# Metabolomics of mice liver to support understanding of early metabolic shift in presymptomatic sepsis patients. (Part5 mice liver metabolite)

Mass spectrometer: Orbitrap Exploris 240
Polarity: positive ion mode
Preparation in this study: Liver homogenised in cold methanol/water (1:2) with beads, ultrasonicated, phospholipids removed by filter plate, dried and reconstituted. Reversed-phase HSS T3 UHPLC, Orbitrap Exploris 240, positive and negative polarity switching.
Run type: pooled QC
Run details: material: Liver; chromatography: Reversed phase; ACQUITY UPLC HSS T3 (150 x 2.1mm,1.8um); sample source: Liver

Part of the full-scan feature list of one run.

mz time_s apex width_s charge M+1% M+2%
274.176 304 7.2e5 4 - - -
599.090 304 4.0e5 3 1 23 46
313.125 304 2.7e5 3 - - -
258.145 304 2.2e5 4 - - -
409.219 304 2.0e5 3 - - -
457.154 304 1.6e5 3 - - -
129.055 304 1.2e5 3 - - -
417.246 304 4.1e5 4 - - -
217.118 304 3.5e5 3 - - -
442.769 304 2.0e5 3 2 69 -
288.144 304 1.7e5 3 - - -
375.235 304 1.4e5 3 - - -
502.786 304 1.3e5 3 - - -
345.224 305 3.1e5 3 - - -
201.123 305 2.9e5 3 - - -
316.187 305 2.6e5 3 - - -
430.223 305 2.1e5 3 - - -
542.623 305 1.8e5 3 3 100 -
479.256 305 1.7e5 4 2 34 -
199.144 305 1.6e5 3 - - -
223.118 306 1.1e6 15 1 11 -
627.175 306 9.4e5 3 1 29 20
245.100 306 4.4e5 14 1 9 -
411.235 307 1.4e6 3 1 17 -
222.079 307 9.2e5 3 - - -
269.113 307 3.2e5 3 - - -
205.053 307 2.4e5 3 - - -
359.265 307 2.2e5 3 - - -
374.240 307 1.7e5 3 - - -
189.123 307 1.1e6 3 - - -
326.182 307 6.8e5 3 - - -
284.099 307 6.2e5 3 - - -
152.057 307 5.0e5 3 - - -
490.599 307 3.6e5 3 3 68 -
331.234 307 1.8e5 3 - - -
306.081 307 1.5e5 3 - - -
508.288 308 1.2e6 3 1 27 -
401.214 308 4.2e5 3 - - -
331.198 308 3.5e5 3 - - -
254.647 308 2.9e5 3 - - -
302.135 308 2.3e5 3 - - -
144.066 308 2.3e5 3 - - -
332.182 308 2.1e5 3 - - -
284.124 308 2.1e5 3 - - -
225.121 308 1.9e5 3 - - -
342.127 308 1.3e5 3 - - -
221.642 309 7.5e5 3 - - -
430.230 309 2.5e5 3 - - -
347.229 309 2.4e5 3 - - -
363.170 309 2.1e5 3 - - -
348.070 309 1.7e5 3 - - -
320.170 309 1.6e5 4 - - -
207.080 309 1.4e5 3 - - -
442.277 309 1.3e5 3 - - -
89.060 309 6.3e5 10 - - -
280.129 309 4.5e5 3 - - -
246.145 309 3.9e5 3 - - -
258.145 309 2.2e5 3 - - -
317.218 309 2.1e5 2 - - -
332.170 309 1.9e5 3 - - -
588.310 309 1.9e5 3 - - -
173.078 309 1.7e5 4 - - -
409.219 309 1.7e5 3 - - -
387.271 309 1.5e5 3 - - -
168.123 309 1.4e5 4 - - -
133.086 309 1.4e5 9 - - -
496.927 309 1.2e5 4 3 78 -
346.091 310 3.0e5 3 - - -
296.124 310 2.4e5 3 - - -
265.182 310 2.3e5 3 - - -
318.166 310 2.0e5 3 - - -
240.134 310 1.7e5 3 - - -
381.213 310 1.5e5 3 - - -
292.169 311 5.4e5 3 - - -
330.201 311 2.3e5 3 - - -
293.113 311 2.3e5 3 - - -
275.075 311 1.1e6 3 1 11 -
166.050 311 6.9e5 3 - - -
499.287 311 4.6e5 3 1 28 -
90.055 311 4.0e5 3 - - -
291.049 311 3.0e5 3 - - -
114.055 311 2.1e5 3 - - -
159.028 311 2.0e5 3 - - -
345.213 311 1.7e5 2 - - -
215.660 311 1.7e5 4 - - -
253.093 311 1.5e5 2 - - -
203.103 311 1.4e5 3 - - -
430.277 311 1.3e5 3 - - -
371.685 311 1.2e5 3 - - -
253.118 312 7.0e5 3 1 13 -
243.183 312 4.3e5 3 - - -
334.690 312 3.7e5 3 - - -
595.783 312 3.5e5 3 2 69 -
271.092 312 3.0e5 3 - - -
236.128 312 2.7e5 10 1 14 -
99.044 312 2.7e5 3 - - -
485.359 312 1.9e5 3 - - -
359.240 313 1.3e6 3 1 16 7
400.201 313 8.3e5 3 2 44 -
535.218 313 3.9e5 3 - - -
387.272 313 2.4e5 3 - - -
452.617 313 2.4e5 3 3 63 -
539.941 313 1.9e5 5 3 69 -
301.703 313 1.5e5 3 - - -
678.422 313 1.2e5 3 - - -
556.309 313 1.0e6 3 1 26 -
244.191 313 3.9e5 3 - - -
388.219 313 2.0e5 3 - - -
276.144 313 1.3e5 4 - - -
310.140 314 1.4e6 3 1 14 -
208.133 314 1.1e6 5 1 14 -
392.264 314 3.7e5 3 2 41 -
331.234 314 2.3e5 3 - - -
292.129 314 1.8e5 3 - - -
644.300 314 1.5e5 3 - - -
351.203 314 1.4e5 3 - - -
411.690 314 1.2e5 3 - - -
72.081 315 1.1e6 3 - - -
211.105 315 6.9e5 3 - - -
510.770 315 2.2e5 3 2 40 -
289.048 315 1.4e5 3 - - -
823.921 315 9.6e5 3 2 75 -
152.057 315 6.6e5 3 - - -
567.590 315 3.6e5 3 3 72 -
288.144 315 2.7e5 3 - - -
239.648 315 2.5e5 3 - - -
272.190 315 2.1e5 3 - - -
268.104 315 1.8e5 3 - - -
544.320 315 1.7e5 3 - - -
548.804 315 1.6e5 3 2 68 -
557.278 315 1.3e5 2 - - -
219.134 316 1.1e6 3 - - -
260.161 316 5.2e5 3 - - -
283.129 316 3.3e5 3 - - -
171.113 316 2.3e5 3 - - -
553.298 316 2.3e5 3 - - -
282.142 316 2.3e5 3 - - -
241.116 316 1.7e5 2 - - -
120.066 316 1.7e5 3 - - -
324.192 316 1.6e5 3 - - -
432.257 317 2.7e5 3 - - -
165.031 317 2.5e5 8 - - -
283.176 317 2.0e5 3 - - -
415.719 317 2.0e5 3 - - -
260.197 318 6.0e5 3 - - -
413.138 318 3.8e5 3 - - -
551.312 318 2.1e5 3 2 57 -
462.220 318 1.5e5 3 - - -
346.197 318 4.0e5 3 - - -
867.437 318 3.9e5 3 2 92 -
333.192 318 2.4e5 3 - - -
240.102 318 1.8e5 3 - - -
596.600 318 1.8e5 3 3 77 -
120.081 318 1.7e5 3 - - -
431.225 318 1.5e5 3 - - -
132.102 319 6.6e5 3 - - -
488.283 319 4.4e5 3 1 37 -
392.203 319 3.9e5 3 3 56 -
533.235 319 3.4e5 3 - - -
387.271 319 2.5e5 3 - - -
229.663 319 2.2e5 5 - - -
557.968 319 1.7e5 3 - - -
544.345 319 1.5e5 3 - - -
587.800 319 1.5e5 3 2 49 -
320.175 320 5.9e5 3 - - -
245.150 320 5.0e5 3 2 29 -
402.246 320 4.2e5 3 1 16 -
239.137 320 2.8e5 3 - - -
554.289 320 1.4e5 3 - - -
192.138 320 9.0e5 5 1 13 -
193.131 320 5.9e5 3 - - -
302.196 320 3.6e5 3 - - -
480.282 320 3.3e5 3 - - -
430.277 320 2.8e5 3 - - -
385.256 320 2.7e5 3 - - -
277.164 320 2.7e5 3 - - -
385.008 320 1.9e5 3 - - -
262.165 320 1.8e5 3 - - -
329.120 320 1.3e5 3 - - -
323.039 321 1.1e6 3 1 14 -
569.159 321 7.9e5 2 - - -
133.050 321 6.4e5 3 - - -
297.108 321 4.9e5 3 - - -
136.014 321 3.0e5 3 - - -
346.091 321 2.7e5 2 - - -
637.354 321 2.6e5 3 2 83 -
154.025 321 2.6e5 3 - - -
154.038 321 2.3e5 3 - - -
300.701 321 1.8e5 3 - - -
451.267 321 1.7e5 3 - - -
115.039 321 1.6e5 3 - - -
316.126 321 1.4e5 3 - - -
292.133 321 1.4e5 3 - - -
417.198 321 1.2e5 3 - - -
363.753 322 8.6e5 3 2 40 -
279.134 322 5.5e5 3 - - -
201.123 322 5.5e5 3 - - -
235.658 322 4.4e5 3 - - -
311.124 322 2.3e5 3 - - -
331.204 322 2.2e5 3 - - -
